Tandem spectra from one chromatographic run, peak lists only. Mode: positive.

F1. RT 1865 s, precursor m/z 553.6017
Dominant, above 50% of base peak:
497.311, 535.584
Major, 15-50%:
490.662, 493.435, 495.547, 534.840, 536.593
Minor, 4-15%:
270.234, 283.279, 325.369, 441.371, 465.544, 489.286, 494.403, 498.192, 506.611, 509.516, 510.371, 517.608, 518.631, 521.488, 538.618

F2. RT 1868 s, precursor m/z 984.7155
Dominant, above 50% of base peak:
309.278
Major, 15-50%:
213.148
Minor, 4-15%:
99.044, 109.101, 199.132, 225.148
Trace, below 4%:
91.054, 93.070, 95.085, 97.101, 103.039, 107.085, 119.085, 121.101, 133.085, 135.117, 137.096, 151.111, 163.112, 181.122, 215.163, 270.315

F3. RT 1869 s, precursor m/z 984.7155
Dominant, above 50% of base peak:
309.372
Major, 15-50%:
935.912
Minor, 4-15%:
213.230, 225.197, 335.361, 353.393, 441.475, 872.089, 899.967, 920.899, 953.075, 967.182
Trace, below 4%:
243.271, 331.372, 533.840, 833.850, 864.840, 872.957, 903.934, 924.039, 935.007, 966.451

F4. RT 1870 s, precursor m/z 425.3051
Dominant, above 50% of base peak:
271.332
Major, 15-50%:
323.367, 327.350, 369.457
Minor, 4-15%:
272.058, 283.325, 313.318, 324.243, 339.393, 341.402
Trace, below 4%:
123.067, 135.133, 140.153, 141.161, 197.191, 284.349, 285.353, 357.406, 388.654

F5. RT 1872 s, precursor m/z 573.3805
Dominant, above 50% of base peak:
461.548, 555.638
Major, 15-50%:
419.490, 513.507, 515.598, 516.512, 517.536, 554.679
Minor, 4-15%:
317.304, 420.492, 442.655, 487.554, 499.591, 509.759, 518.352, 527.784, 528.717, 537.676, 538.694, 545.681, 556.703, 558.630

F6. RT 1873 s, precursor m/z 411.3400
Dominant, above 50% of base peak:
355.422
Major, 15-50%:
155.121, 156.165, 354.405, 379.465
Minor, 4-15%:
217.220, 225.242, 267.315, 287.240, 299.365, 356.380, 383.453, 394.421
Trace, below 4%:
183.195, 257.314, 295.171, 311.340, 367.370, 391.778

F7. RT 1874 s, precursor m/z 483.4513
Dominant, above 50% of base peak:
466.670, 475.023
Major, 15-50%:
140.157, 427.345, 449.661, 450.651
Minor, 4-15%:
255.280, 464.683, 475.667
Trace, below 4%:
214.197, 370.827, 393.706, 399.478, 408.711, 409.694, 422.780, 427.950, 439.834, 441.477, 448.654, 455.659, 467.682

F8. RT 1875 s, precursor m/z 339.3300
Dominant, above 50% of base peak:
109.109, 123.119, 177.226, 240.299, 283.249
Major, 15-50%:
83.116, 85.100, 95.104, 121.138, 127.105, 139.184, 165.210, 185.172, 193.164, 195.226, 205.256, 211.253, 237.300, 241.302, 255.306, 293.304, 304.374

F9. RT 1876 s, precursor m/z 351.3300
Dominant, above 50% of base peak:
109.148, 123.124
Major, 15-50%:
97.119, 122.110, 135.180, 139.164, 141.150, 183.210, 211.266, 309.331
Minor, 4-15%:
316.288

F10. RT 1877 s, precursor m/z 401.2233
Dominant, above 50% of base peak:
345.258
Major, 15-50%:
383.439
Minor, 4-15%:
346.333
Trace, below 4%:
149.177, 219.136, 221.222, 235.252, 247.214, 275.320, 289.213, 311.328, 384.447

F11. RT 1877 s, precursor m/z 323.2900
Dominant, above 50% of base peak:
323.293
Minor, 4-15%:
95.085, 97.101, 109.101, 111.116, 123.117, 137.132, 151.148, 305.283

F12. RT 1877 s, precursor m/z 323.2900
Dominant, above 50% of base peak:
97.040, 151.181, 165.115, 211.261, 225.240, 306.358
Major, 15-50%:
138.114, 177.205, 179.853, 193.173, 193.919, 249.726, 286.944

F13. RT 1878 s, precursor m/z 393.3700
Dominant, above 50% of base peak:
376.430
Minor, 4-15%:
109.143, 123.122, 137.113, 233.283, 267.297
Trace, below 4%:
97.121, 125.135, 149.089, 179.180, 193.232, 203.225, 235.295, 239.273, 253.250, 265.272, 269.316, 281.327, 291.364, 309.364, 333.351, 336.419

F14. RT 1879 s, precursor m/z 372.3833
Dominant, above 50% of base peak:
354.407
Major, 15-50%:
355.429
Minor, 4-15%:
288.288, 309.121, 312.364, 316.362, 317.186, 330.326, 356.343
Trace, below 4%:
109.108, 116.122, 218.267, 259.247, 260.312, 273.881, 287.267, 295.304, 313.716, 331.290, 344.399

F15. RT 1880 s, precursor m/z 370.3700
Dominant, above 50% of base peak:
353.373
Major, 15-50%:
329.164, 342.410
Minor, 4-15%:
96.983, 104.134, 167.185, 281.822, 285.347, 286.299, 295.262, 296.369, 303.370, 312.362, 314.357, 325.345, 341.379
Trace, below 4%:
111.137, 191.246, 252.869, 300.375

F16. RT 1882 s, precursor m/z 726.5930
Dominant, above 50% of base peak:
270.315, 401.223
Major, 15-50%:
457.286
Trace, below 4%:
345.161

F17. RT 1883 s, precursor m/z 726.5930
Dominant, above 50% of base peak:
457.414
Major, 15-50%:
401.365
Minor, 4-15%:
458.105
Trace, below 4%:
271.220, 627.774, 708.746

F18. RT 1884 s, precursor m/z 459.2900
Dominant, above 50% of base peak:
403.194, 403.233
Major, 15-50%:
347.141, 402.226, 441.254
Minor, 4-15%:
123.116, 385.193
Trace, below 4%:
101.889, 133.065, 149.060, 163.110, 181.087, 228.936, 285.952, 346.163, 366.716

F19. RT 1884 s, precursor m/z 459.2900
Dominant, above 50% of base peak:
402.410, 403.377
Minor, 4-15%:
401.445, 441.453
Trace, below 4%:
404.221

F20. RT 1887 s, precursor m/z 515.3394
Dominant, above 50% of base peak:
459.264
Major, 15-50%:
403.202, 441.254
Minor, 4-15%:
347.139
Trace, below 4%:
385.190, 497.315

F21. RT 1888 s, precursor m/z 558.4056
Dominant, above 50% of base peak:
458.413, 497.421, 515.405, 540.586
Major, 15-50%:
457.458, 459.433, 501.594, 539.620, 541.529
Minor, 4-15%:
460.339, 495.572, 499.465, 500.486, 502.570, 512.750, 513.546, 521.696, 522.611, 523.671, 526.618, 530.530, 549.733

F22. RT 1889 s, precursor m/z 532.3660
Dominant, above 50% of base peak:
457.449
Major, 15-50%:
420.450, 475.695, 487.589, 515.562
Minor, 4-15%:
251.226, 447.432, 448.485, 458.392, 459.540, 471.556, 473.530, 485.740, 488.590, 489.544, 495.670, 496.669, 497.586, 500.542, 502.679, 517.632
Trace, below 4%:
443.542

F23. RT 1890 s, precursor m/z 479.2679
Dominant, above 50% of base peak:
405.473, 406.663, 421.486, 422.520, 433.506
Major, 15-50%:
137.170, 211.117, 309.309, 323.347, 389.720, 403.754, 415.440, 435.653, 442.654, 448.548, 449.664, 450.740

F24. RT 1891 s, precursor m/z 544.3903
Dominant, above 50% of base peak:
401.230, 457.283
Major, 15-50%:
106.130, 120.156, 145.105, 151.116, 235.995, 266.700, 363.116, 402.216, 423.381, 430.522

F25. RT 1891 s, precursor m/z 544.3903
Dominant, above 50% of base peak:
457.399
Major, 15-50%:
525.596, 526.599
Minor, 4-15%:
383.370, 442.321, 481.577, 484.565, 487.483, 488.574, 497.430, 499.426, 500.386, 527.578
Trace, below 4%:
353.794, 355.372, 396.371, 401.342, 413.684, 467.515, 486.576, 501.549, 508.665

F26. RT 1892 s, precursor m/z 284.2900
Dominant, above 50% of base peak:
169.097, 224.247, 265.225
Major, 15-50%:
111.095, 135.132, 137.074, 139.013, 191.139, 221.250

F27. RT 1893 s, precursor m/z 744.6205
Dominant, above 50% of base peak:
744.620
Major, 15-50%:
322.234, 477.364, 589.490, 632.493
Minor, 4-15%:
156.138, 184.073, 476.357, 631.486
Trace, below 4%:
98.096, 100.076, 138.127, 270.315, 323.238, 348.250, 478.366, 503.379, 545.422, 546.426, 588.482, 590.491, 716.599

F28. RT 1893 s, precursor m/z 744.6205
Dominant, above 50% of base peak:
477.534, 631.706, 632.665
Major, 15-50%:
476.523, 589.691
Minor, 4-15%:
322.344, 478.520, 545.609, 588.673, 630.755, 633.266, 726.790
Trace, below 4%:
184.115, 323.295, 348.391, 475.534, 502.536, 503.565, 544.599, 546.627, 590.714, 614.675

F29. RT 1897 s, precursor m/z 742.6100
Dominant, above 50% of base peak:
630.480, 742.605
Major, 15-50%:
476.357, 544.419
Minor, 4-15%:
98.096, 184.073, 286.310, 322.234, 460.363, 477.365, 501.365, 588.482, 656.543
Trace, below 4%:
140.107, 346.234, 388.281, 390.297, 402.298, 526.409, 527.417, 543.413, 557.428

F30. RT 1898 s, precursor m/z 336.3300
Dominant, above 50% of base peak:
206.255, 220.276, 234.284
Major, 15-50%:
125.103, 137.900, 138.986, 147.179, 177.214, 210.222, 251.300, 280.352
Minor, 4-15%:
176.214, 179.116, 181.176, 235.157, 277.921, 327.811

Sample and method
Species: Homo sapiens
Instrument: LTQ Orbitrap Velos
Treatment: mock infection
Time: 12 h
Method: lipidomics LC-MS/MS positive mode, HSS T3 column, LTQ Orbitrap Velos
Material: primary human airway epithelial cells
Dataset: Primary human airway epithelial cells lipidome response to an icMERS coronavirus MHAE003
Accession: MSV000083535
